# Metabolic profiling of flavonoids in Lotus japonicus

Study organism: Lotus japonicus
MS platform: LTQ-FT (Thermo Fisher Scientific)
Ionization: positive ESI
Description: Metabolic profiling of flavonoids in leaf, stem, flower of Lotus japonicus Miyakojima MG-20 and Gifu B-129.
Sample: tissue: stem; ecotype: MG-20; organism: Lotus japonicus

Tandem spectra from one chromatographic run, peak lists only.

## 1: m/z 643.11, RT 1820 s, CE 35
332.90 12
441.00 9
489.08 11
489.96 31
518.58 9
558.88 11
561.98 19
563.00 10
596.55 13
596.78 11
601.90 100
603.90 51
604.97 11
605.89 84
606.61 9
606.98 11
623.08 10
623.95 25
624.76 11
625.17 15
626.89 10
627.08 9

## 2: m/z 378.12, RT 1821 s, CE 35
243.04 2
243.94 2
261.78 7
307.89 4
308.91 14
309.91 100
310.91 12

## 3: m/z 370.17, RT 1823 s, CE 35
158.98 3
176.96 17
206.98 6
335.04 100
335.92 2
350.92 3
352.65 80
353.79 2

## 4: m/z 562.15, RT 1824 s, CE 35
282.00 16
400.07 73
401.01 14
401.17 14
428.06 10
446.05 100
447.03 23
464.91 5
465.09 6
466.16 7
474.13 33
474.42 28
474.83 36
475.50 21
475.73 16
475.93 16
511.73 7
511.99 6
512.46 5
513.03 7
544.19 7
545.07 5

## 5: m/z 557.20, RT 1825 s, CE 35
158.06 3
243.92 22
261.85 20
310.06 5
377.75 70
378.55 4
378.90 6
443.87 5
462.09 4
471.50 8
486.07 3
504.01 17
504.26 9
504.94 4
512.80 6
513.05 7
514.02 3
538.77 4
539.14 4
539.98 100
540.96 13
546.95 3

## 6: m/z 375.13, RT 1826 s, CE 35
199.00 11
307.83 100

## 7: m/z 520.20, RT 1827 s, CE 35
162.83 4
236.93 62
237.80 3
280.82 2
281.04 4
281.97 2
390.13 2
448.80 2
466.95 6
474.85 4
484.01 4
484.84 100
485.76 11
486.03 11
501.06 4
501.95 2
502.88 4
504.05 3

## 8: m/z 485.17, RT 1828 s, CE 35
147.91 5
160.96 3
163.00 37
186.98 4
201.02 6
205.03 7
218.97 7
236.96 100
271.00 4
279.00 6
297.04 5
327.01 6
410.47 4
410.93 3
430.89 3
438.92 7
442.91 24
443.87 23
444.82 4
449.03 6
466.56 6
466.89 7

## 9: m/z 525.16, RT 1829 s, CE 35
439.12 5
481.09 100
482.13 21
506.98 3

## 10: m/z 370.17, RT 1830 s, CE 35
159.06 3
176.97 17
206.96 8
327.94 2
335.01 100
335.98 3
350.99 3
352.69 81
353.50 3
353.81 2

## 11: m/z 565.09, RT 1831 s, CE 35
358.94 3
376.87 3
377.08 2
400.06 5
401.08 5
476.22 2
477.64 3
477.89 4
478.91 36
479.55 4
479.91 12
502.78 2
503.02 3
517.88 3
518.82 2
520.03 3
520.91 100
521.95 25
547.86 2
548.00 2
549.03 2

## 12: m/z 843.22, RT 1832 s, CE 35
287.05 55
288.09 4
329.09 2
432.94 44
433.95 3
434.17 2
534.95 7
645.00 2
645.18 2
680.88 100
681.67 6
681.97 6
696.96 2
710.70 3
711.14 3
832.69 4
833.24 3
